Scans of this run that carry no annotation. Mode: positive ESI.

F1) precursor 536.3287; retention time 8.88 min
309.104 100
253.042 92
365.166 70
366.170 18
310.109 11
254.043 11
282.274 8
271.056 6
309.037 6
421.217 5
147.116 5
422.235 5
254.021 5
367.176 4
327.106 4

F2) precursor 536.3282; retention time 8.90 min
309.104 100
365.165 73
282.281 70
253.043 62
147.118 20
283.277 18
366.159 12
271.050 12
281.304 11
363.792 11
309.070 11
311.117 10
252.973 10
299.307 10
184.884 8
241.108 8
217.195 8
309.029 8
210.890 8
381.808 8
411.057 8
123.103 8

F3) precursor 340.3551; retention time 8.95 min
340.356 100
100.069 12
135.117 9
116.092 9
95.089 7
102.084 7
127.043 7
156.122 7
114.093 6
144.124 6
295.075 6
303.300 6
169.990 6
124.017 6
335.925 6
297.329 5
202.066 5
228.211 5
191.181 5
215.208 5
293.105 5
322.981 5

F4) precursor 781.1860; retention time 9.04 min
781.190 100
357.060 19
299.058 19
355.069 16
356.072 14
361.023 12
300.062 11
301.057 10
373.093 10
223.069 10
358.062 9
429.087 8
359.023 8
286.017 7
285.002 7
224.066 6
360.038 6
430.090 6
284.812 6
225.041 6
431.090 6
226.034 6

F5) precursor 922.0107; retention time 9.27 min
922.016 100
151.077 8
236.133 8
163.084 8
123.043 8
492.861 8
115.075 8
117.072 7
423.275 7
249.085 7
325.107 7
187.157 7
251.859 7
271.143 7
250.226 6
101.053 6
251.107 6
568.962 6
162.895 6
345.220 6
370.238 6
584.218 6

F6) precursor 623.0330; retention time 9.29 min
540.009 100
623.032 92
477.998 36
558.014 33
393.967 31
476.000 20
413.974 17
331.949 17
455.986 17
415.971 14
290.921 11
289.933 11
351.957 9
247.930 9
182.966 8
125.993 8
373.966 8
394.946 8
204.974 8
287.947 7
167.999 7
291.944 7

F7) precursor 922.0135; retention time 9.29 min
922.003 100
195.076 10
299.256 8
352.142 8
111.098 7
249.155 7
113.060 7
170.032 7
496.120 7
241.020 7
449.270 7
754.459 7
137.133 7
328.743 7
171.088 6
749.358 6
214.003 6
284.908 6
409.284 6
152.065 6
165.055 6
180.844 6

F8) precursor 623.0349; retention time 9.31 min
540.010 100
623.032 82
558.012 41
477.989 40
475.994 36
413.982 29
393.973 27
455.983 27
331.952 25
415.975 22
289.936 15
541.018 13
457.985 12
287.949 11
416.955 11
349.966 10
351.962 10
204.975 10
291.944 10
329.961 9
540.983 9
373.956 9

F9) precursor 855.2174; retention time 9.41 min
855.205 100
355.065 62
356.068 44
357.072 40
361.022 27
285.015 22
223.064 21
299.067 20
359.028 20
167.059 19
371.106 17
357.025 15
430.088 15
300.057 15
375.070 13
224.058 13
429.095 13
286.013 12
301.058 12
373.074 12
360.023 12
431.084 11

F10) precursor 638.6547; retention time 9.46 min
310.309 100
327.337 51
311.311 35
309.326 32
328.340 9
247.166 7
327.283 6
593.586 6
282.298 5
284.110 5
329.345 5
190.899 5
200.863 5
281.066 5
438.172 5
267.086 5
312.325 5
225.107 5
301.059 5
311.245 4
293.212 4
339.326 4

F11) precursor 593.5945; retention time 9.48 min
310.309 100
311.313 33
327.334 21
309.320 20
328.344 5

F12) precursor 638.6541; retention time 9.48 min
310.308 100
327.333 35
309.327 25
311.307 14
328.341 7
593.582 5

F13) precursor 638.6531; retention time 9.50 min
310.310 100
327.336 39
309.326 23
311.316 14
328.333 9
593.597 8
310.260 7

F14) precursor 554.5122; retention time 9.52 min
264.270 100
252.266 46
265.268 15
190.908 9
121.104 8
551.651 8
283.140 8
285.818 8
238.884 7
335.137 7
345.132 7
253.271 6
387.094 6
151.143 6
165.062 6
101.072 6
310.133 6
252.238 6
367.141 6
326.261 6
329.216 6
379.981 6

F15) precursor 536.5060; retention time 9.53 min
299.060 100
167.057 32
344.967 25
281.057 16
149.041 16
359.027 14
301.062 14
415.033 12
282.257 12
300.064 12
282.278 11
223.064 9
225.024 9
239.095 9
381.798 8
426.794 8
344.929 7
346.976 7
345.955 7
302.058 7
281.291 7
264.265 6

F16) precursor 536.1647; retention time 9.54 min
299.059 100
167.055 55
300.059 26
149.043 21
225.042 18
344.971 18
239.092 16
415.031 15
359.028 13
301.056 11
281.050 11
283.032 6
223.063 6
168.052 6
282.276 6
345.989 5
282.055 5
361.023 4
147.065 4

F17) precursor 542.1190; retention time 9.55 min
542.114 100
301.063 21
302.064 14
190.906 9
168.060 8
289.075 7
499.271 6
223.139 6
169.054 6
346.954 6
361.026 6
303.052 6
107.935 6
147.040 6
223.060 5
168.129 5
279.162 5
429.413 5
291.111 5
227.036 5
282.088 5
283.043 5

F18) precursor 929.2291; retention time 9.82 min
929.235 100
356.059 41
355.057 35
223.067 31
361.029 28
372.105 26
359.035 24
299.054 22
357.065 20
374.089 19
167.055 19
360.021 19
284.994 16
373.098 16
224.063 15
300.065 15
375.089 12
301.051 12
239.088 11
360.997 11
301.077 11
302.061 10

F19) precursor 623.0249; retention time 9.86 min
540.008 100
558.019 51
477.998 31
206.975 31
331.948 28
329.959 28
354.936 27
455.985 25
335.923 24
431.997 23
353.963 22
541.021 22
475.989 22
267.119 21
572.270 21
352.964 20
418.012 20
519.987 20
131.010 19
235.093 19
354.965 19
207.958 18

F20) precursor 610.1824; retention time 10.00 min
355.068 100
239.093 89
285.008 61
299.055 61
167.056 46
356.071 34
418.998 29
240.092 22
357.061 21
149.042 17
225.041 14
344.977 14
286.011 14
300.060 14
281.049 12
303.015 12
415.032 10
267.002 10
301.059 10
419.988 8
221.078 8
287.011 7

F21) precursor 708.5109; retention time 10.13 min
551.325 100
495.264 99
607.389 65
663.451 46
552.325 46
496.264 37
608.397 37
439.207 22
664.443 16
497.272 9
553.338 8
665.451 6
607.275 6
552.233 5
440.219 5
439.130 5
663.359 4
553.297 4

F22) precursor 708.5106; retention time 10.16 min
551.328 100
495.266 100
607.391 68
663.452 40
552.329 37
496.270 33
608.394 29
439.204 21
664.456 16
497.272 7
553.332 7
609.395 6
440.206 5
665.459 4

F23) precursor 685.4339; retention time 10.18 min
685.434 100
304.082 1

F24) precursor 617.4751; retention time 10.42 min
559.514 100
560.518 38
559.425 21
560.428 11
615.313 11
615.573 11
561.520 9
559.380 8
560.468 8
480.244 7
158.955 7
231.102 7
559.335 7
207.892 7
263.176 7
268.946 6
229.997 6
209.072 6
132.985 6
187.000 6
247.083 6
393.189 5

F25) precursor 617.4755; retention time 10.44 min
559.521 100
560.513 30
615.601 17
615.559 12
561.501 11
242.909 9
615.494 9
184.979 9
191.046 8
226.078 8
561.413 8
203.060 8
180.086 8
357.136 7
286.128 7
276.945 7
243.212 7
269.110 7
97.064 7
479.036 7
180.022 7
274.175 7

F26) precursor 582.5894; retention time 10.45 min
282.278 100
281.293 27
299.303 27
283.280 24
300.306 7

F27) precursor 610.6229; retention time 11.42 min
310.313 100
282.276 96
299.306 38
327.327 37
309.319 29
300.318 24
281.287 20
311.294 18
311.319 18
283.288 17
328.347 12
200.959 12
299.256 12
571.061 10
284.277 10
282.205 9
565.546 9
277.146 8
322.136 8
189.030 8
189.045 7
223.090 7

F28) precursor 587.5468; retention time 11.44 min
587.544 100
309.170 1
226.949 1
226.002 1
179.109 1
217.967 1
365.021 1
393.078 1
585.317 1
115.961 1
385.199 1
217.054 1
172.038 1
519.242 1
406.883 1
204.056 1
182.087 1
263.116 1
199.001 1
215.962 1
323.139 1
231.048 1

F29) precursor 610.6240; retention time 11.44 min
282.277 100
310.310 91
299.302 34
327.335 30
281.301 22
283.281 20
311.309 19
309.330 18
300.312 12
565.549 9
328.336 9
566.538 7
565.588 6
566.564 6

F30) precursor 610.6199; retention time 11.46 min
282.277 100
310.308 88
327.336 41
299.301 36
281.292 23
283.281 19
311.311 18
309.322 18
300.307 11
328.339 7
565.571 7
566.567 5

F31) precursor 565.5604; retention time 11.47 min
310.308 100
282.274 88
281.295 20
283.281 18
311.317 17
309.321 15
311.290 12
226.948 10
310.258 10
299.302 7
327.336 6
158.963 6

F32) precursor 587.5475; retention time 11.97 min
587.544 100
267.077 12
221.983 10
120.983 8
437.188 8
585.316 8
415.160 8
520.234 8
151.115 7
121.099 7
219.078 7
251.029 7
235.120 6
377.209 6
585.486 6
225.025 6
246.052 6
403.004 6
311.150 6
133.073 6
398.895 6
237.094 5

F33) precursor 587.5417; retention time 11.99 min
587.537 100
273.063 14
158.954 11
176.059 10
296.079 10
177.048 9
519.272 9
170.032 8
139.109 8
281.915 8
187.003 7
325.147 7
247.086 7
336.011 7
341.189 7
318.982 7
159.039 7
216.925 7
315.108 6
211.101 6
203.040 6
213.005 6

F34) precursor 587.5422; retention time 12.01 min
587.545 100
226.951 12
291.083 10
158.967 9
196.959 8
311.064 8
184.979 8
315.173 7
200.969 7
109.101 7
178.968 7
244.996 7
316.170 7
339.007 7
205.076 7
498.247 7
147.085 7
174.005 7
198.991 7
252.963 7
317.136 7
430.047 7

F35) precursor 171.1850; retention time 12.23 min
100.113 100
169.164 26
128.140 13
125.109 11
111.083 8
141.121 7
141.139 6
153.144 6
100.084 6
139.120 6
126.127 6
127.083 6
101.102 5
127.117 5
153.162 5

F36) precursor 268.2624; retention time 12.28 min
226.252 100
227.261 14
124.079 8
147.108 7
138.091 6
187.098 5
170.185 5
184.115 5
157.064 5
125.073 5
157.187 5
158.162 5
128.143 5
241.111 5
107.049 4
184.187 4
213.120 4
209.037 4
137.128 4
142.967 4

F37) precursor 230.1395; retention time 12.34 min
230.140 100
107.058 23
149.082 18
124.086 16
148.087 14
189.112 13
118.967 8
172.083 7
150.961 6
124.069 6
150.084 6
214.123 6
190.118 5
173.082 5
134.959 5
189.078 5
188.101 4
156.973 3
206.835 3
151.965 3
168.982 3
209.892 3

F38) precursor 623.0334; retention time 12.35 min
540.006 100
623.035 87
558.009 31
475.994 30
393.966 28
477.984 24
455.987 23
415.975 18
413.974 16
351.963 12
541.009 12
331.949 11
457.970 10
289.943 9
245.935 8
353.961 8
247.937 8
287.945 8
333.938 7
395.970 7
311.947 6
477.893 5

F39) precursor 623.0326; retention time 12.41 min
540.006 100
623.032 77
477.990 38
558.013 27
393.972 24
475.993 24
455.990 19
415.966 18
331.953 14
413.975 13
289.942 11
457.982 10
351.963 9
290.928 7
540.994 7
559.017 7
353.961 6
373.960 6
311.946 6
125.992 6
477.925 5
333.950 5

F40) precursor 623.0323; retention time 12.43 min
540.008 100
623.032 75
477.986 35
475.994 29
558.016 29
393.969 21
455.984 18
331.954 15
415.971 14
351.958 13
413.975 13
289.946 11
541.006 11
287.944 7
290.924 7
269.939 6
457.968 5
353.958 5
391.974 5
329.958 5
478.983 5
411.977 5

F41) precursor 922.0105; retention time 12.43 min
922.013 100
229.865 2
705.857 2
823.303 2
492.950 2
789.991 2
772.587 2
654.085 2
689.609 2
917.418 1
304.202 1
400.033 1
648.309 1
350.896 1
565.974 1
622.622 1
789.898 1
598.076 1
684.504 1
778.187 1
250.827 1
789.945 1

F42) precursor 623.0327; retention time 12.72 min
540.006 100
623.033 82
477.989 40
558.017 37
475.994 26
393.970 25
455.986 22
415.973 17
331.953 16
413.978 16
541.009 14
351.959 10
289.944 9
457.982 7
395.965 6
333.951 6
478.983 5
353.954 5
290.930 5
311.948 5
329.959 5
373.961 5

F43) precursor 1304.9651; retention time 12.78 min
701.951 100
703.968 45
683.954 43
711.958 34
582.018 30
701.885 25
681.956 17
684.954 17
701.827 16
602.027 16
622.045 16
704.964 15
702.974 15
713.969 14
685.959 13
683.905 13
622.009 12
966.415 12
665.937 11
685.893 11
637.949 10
639.954 10

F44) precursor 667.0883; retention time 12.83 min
622.029 100
623.034 14
540.015 11

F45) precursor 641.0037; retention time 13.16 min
602.038 100
602.004 99
336.762 45
497.710 37
255.921 33
310.900 32
347.034 32
603.035 32
473.893 31
557.902 30
517.978 30
236.904 29
539.998 28
215.935 27

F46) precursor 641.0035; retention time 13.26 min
602.010 100
603.049 55
540.003 42
622.011 39
311.139 34
497.994 33
109.104 33
253.019 25
425.849 25
198.934 24
582.022 22
501.995 21
510.717 20
576.069 20
270.896 20
619.652 20
448.981 20
575.676 20
419.142 19

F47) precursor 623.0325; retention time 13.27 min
540.007 100
623.034 82
477.991 43
558.017 39
393.970 26
475.993 25
455.985 23
413.977 18
415.970 15
331.954 14
541.009 11
351.962 11
457.982 9
289.946 8
353.954 6
269.937 6
478.987 5
329.960 5
287.948 5
395.969 4
559.023 4
333.952 4

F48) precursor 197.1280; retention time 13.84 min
154.074 100
197.129 49
174.976 23
124.113 22
169.133 20
180.102 16
155.081 16
154.050 15
149.107 12
124.078 10
141.139 10
153.068 10
158.972 9
112.066 8
153.130 8
98.050 8
99.058 8
98.062 8
142.080 7
125.073 7
137.071 7
142.007 7

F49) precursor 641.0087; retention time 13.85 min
602.021 100
641.016 45
603.019 41
370.877 26
446.932 25
477.895 23
477.976 23
367.989 21
354.806 21
371.964 21
465.846 21
252.839 20
468.133 20
352.037 20
601.939 20
259.057 19
540.018 19

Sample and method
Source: Streptomyces sp. DE2E
MS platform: maXis
Preparation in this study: UltiMate 3000 UPLC, Kinetex 1.7 µm C18 column (50 x 2.1 mm), maXis Q-TOF (Bruker) with ESI.
Study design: Peptides from Streptomyces sp. DE2E were profiled by LC-MS/MS.
Method: C18 reversed phase, maXis Q-TOF, ESI
Dataset: Peptides Streptomyces sp. DE2E
Accession: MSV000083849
